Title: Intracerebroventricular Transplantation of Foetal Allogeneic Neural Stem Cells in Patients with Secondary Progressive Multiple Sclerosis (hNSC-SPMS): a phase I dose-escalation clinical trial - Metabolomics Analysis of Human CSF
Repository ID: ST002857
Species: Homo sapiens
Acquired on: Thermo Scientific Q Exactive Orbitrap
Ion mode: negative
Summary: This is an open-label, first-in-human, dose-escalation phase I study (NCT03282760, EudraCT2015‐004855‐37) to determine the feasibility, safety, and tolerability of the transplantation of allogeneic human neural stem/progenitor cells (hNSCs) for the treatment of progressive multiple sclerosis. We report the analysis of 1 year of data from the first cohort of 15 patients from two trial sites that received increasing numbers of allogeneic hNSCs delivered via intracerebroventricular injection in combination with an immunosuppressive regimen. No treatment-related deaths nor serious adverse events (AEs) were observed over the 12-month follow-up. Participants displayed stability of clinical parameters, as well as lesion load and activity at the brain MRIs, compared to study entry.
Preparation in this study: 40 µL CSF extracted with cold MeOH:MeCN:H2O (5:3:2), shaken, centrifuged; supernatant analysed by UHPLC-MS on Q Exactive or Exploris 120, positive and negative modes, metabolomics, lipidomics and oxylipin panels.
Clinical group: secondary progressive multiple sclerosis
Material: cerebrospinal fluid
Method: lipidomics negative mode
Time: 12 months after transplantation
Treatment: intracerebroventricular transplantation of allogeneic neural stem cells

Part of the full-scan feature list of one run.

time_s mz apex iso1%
86 198.124 2.2e4 -
86 143.990 1.6e4 -
87 261.042 1.2e5 -
87 150.008 1.1e5 -
87 335.572 9.8e4 -
87 206.996 8.1e4 -
87 171.138 7.5e4 -
87 169.097 6.9e4 -
87 243.035 6.6e4 -
87 167.082 6.3e4 -
87 150.988 5.5e4 -
87 211.108 5.3e4 -
87 139.087 4.2e4 -
87 152.071 4.2e4 -
87 225.124 3.8e4 -
87 194.905 3.7e4 -
87 224.670 3.6e4 -
87 459.203 3.6e4 -
87 174.001 3.3e4 -
87 382.072 3.3e4 -
87 286.065 3.3e4 -
87 430.687 3.0e4 -
87 168.019 2.7e4 -
87 185.092 2.6e4 -
87 156.066 2.3e4 -
87 191.983 2.3e4 -
87 422.851 2.1e4 -
87 221.048 8.7e4 -
87 242.038 6.7e4 -
87 223.677 6.5e4 -
87 232.109 2.9e4 -
87 144.065 2.1e4 -
88 283.086 1.0e5 -
88 225.757 3.7e4 -
88 344.039 3.6e4 -
88 192.981 3.2e4 -
88 395.244 3.1e4 -
88 142.050 1.2e4 -
88 236.992 8.6e4 -
88 477.249 5.8e4 -
89 397.945 2.2e4 -
89 149.071 7.4e4 -
89 224.379 5.2e4 -
89 173.071 1.9e4 -
89 168.002 1.7e4 -
89 127.050 1.4e4 -
89 184.010 1.1e4 -
89 143.045 8.7e4 -
89 220.109 3.6e4 -
89 508.122 2.8e4 -
89 246.125 2.2e4 -
89 203.093 2.0e4 -
89 154.050 1.8e4 -
90 140.071 9.6e4 -
90 222.936 8.5e4 -
90 217.039 7.5e4 -
90 154.086 6.2e4 -
90 255.135 3.3e4 -
90 478.252 2.1e4 -
90 164.894 2.1e4 -
90 179.093 2.0e4 -
90 189.077 1.6e4 -
90 238.677 4.1e4 -
90 205.098 3.2e4 -
90 158.892 2.4e4 -
90 509.118 2.4e4 -
90 263.140 1.9e4 -
90 229.109 1.7e4 -
90 127.000 1.6e4 -
90 139.050 1.3e4 -
91 204.026 3.3e4 -
91 248.079 2.9e4 -
91 166.993 2.4e4 -
91 126.055 1.7e4 -
91 294.182 1.7e4 -
91 308.162 1.7e4 -
91 180.113 1.5e4 -
91 142.086 1.2e4 -
91 196.108 1.8e4 -
91 142.050 1.1e4 -
91 307.159 1.9e4 -
91 278.151 1.5e4 -
91 206.118 1.5e4 -
91 201.903 1.0e4 -
92 167.118 1.3e4 -
92 202.144 1.1e4 -
92 134.035 1.0e4 -
92 186.113 2.8e4 -
92 250.120 1.8e4 -
92 141.091 9.2e3 -
93 201.061 2.9e4 -
93 497.167 1.3e4 -
93 135.044 1.3e4 -
93 306.182 1.2e4 -
93 374.992 1.1e4 -
93 267.144 1.3e4 -
93 282.183 1.1e4 -
93 189.979 1.0e4 -
93 429.301 1.6e4 -
93 302.006 1.4e4 -
93 169.086 1.2e4 -
93 200.082 1.1e4 -
93 202.903 1.1e4 -
93 155.070 9.8e3 -
93 746.138 9.3e3 -
93 376.025 9.2e3 -
94 137.071 8.8e4 -
94 178.098 8.0e4 -
94 161.045 5.7e4 -
94 251.140 2.2e4 -
94 194.082 1.2e4 -
94 168.077 1.2e4 -
94 239.201 1.2e4 -
94 169.061 1.1e4 -
94 311.223 1.1e4 -
94 243.125 1.0e4 -
94 189.124 8.9e3 -
94 153.102 6.7e4 -
94 275.151 2.0e4 -
94 358.014 1.6e4 -
94 302.023 1.5e4 -
94 277.167 1.3e4 -
94 243.135 1.2e4 -
94 160.934 1.1e4 -
94 204.903 1.1e4 -
94 315.192 1.0e4 -
94 231.113 9.0e3 -
94 134.893 7.3e3 -
95 361.045 1.8e4 -
95 219.007 1.6e4 -
95 249.135 1.4e4 -
95 237.161 1.1e4 -
95 226.007 4.3e4 -
95 292.167 1.4e4 -
95 237.992 1.4e4 -
95 221.104 1.1e4 -
95 229.144 9.6e3 -
96 206.129 1.3e4 -
96 240.135 1.2e4 -
96 129.054 1.1e4 -
96 303.003 9.9e3 -
96 157.051 8.5e3 -
96 213.124 2.0e4 -
96 223.108 1.7e4 -
96 218.129 1.2e4 -
96 179.056 1.0e4 -
96 226.156 9.6e3 -
96 233.155 8.9e3 -
96 217.075 8.1e3 -
96 329.021 1.8e4 -
96 176.980 1.3e4 -
96 178.087 1.1e4 -
96 228.966 9.8e3 -
96 221.066 9.5e3 -
96 270.154 8.6e3 -
97 425.054 1.5e4 -
97 179.101 1.1e4 -
97 127.000 9.0e3 -
97 186.157 8.9e3 -
97 197.118 9.5e3 -
97 432.033 8.7e3 -
98 197.154 1.2e4 -
98 307.192 3.7e4 -
98 159.102 9.4e3 -
98 261.099 8.6e3 -
98 321.063 8.2e3 -
98 214.098 8.1e3 -
99 270.252 1.2e4 -
99 305.023 1.0e4 -
99 264.182 8.7e3 -
99 282.146 8.2e3 -
99 345.069 1.6e4 -
99 238.677 1.3e4 -
99 303.023 1.1e4 -
99 268.167 1.1e4 -
99 217.098 9.2e3 -
99 425.040 8.8e3 -
99 298.177 7.9e3 -
99 183.138 1.1e4 -
100 212.140 1.2e4 -
100 460.206 8.5e3 -
100 333.049 3.9e4 -
100 281.187 1.3e4 -
100 152.967 1.2e4 -
100 127.050 1.0e4 -
100 215.129 9.5e3 -
100 252.172 8.0e3 -
101 309.174 8.1e4 -
101 301.041 6.2e4 -
101 332.052 5.9e4 -
101 349.056 2.8e4 -
101 301.048 1.4e4 -
101 241.002 1.4e4 -
101 238.892 1.4e4 -
101 243.135 1.1e4 -
101 251.151 9.4e3 -
101 160.097 8.3e3 -
101 395.069 8.4e4 -
101 135.047 7.2e4 -
101 159.945 5.4e4 -
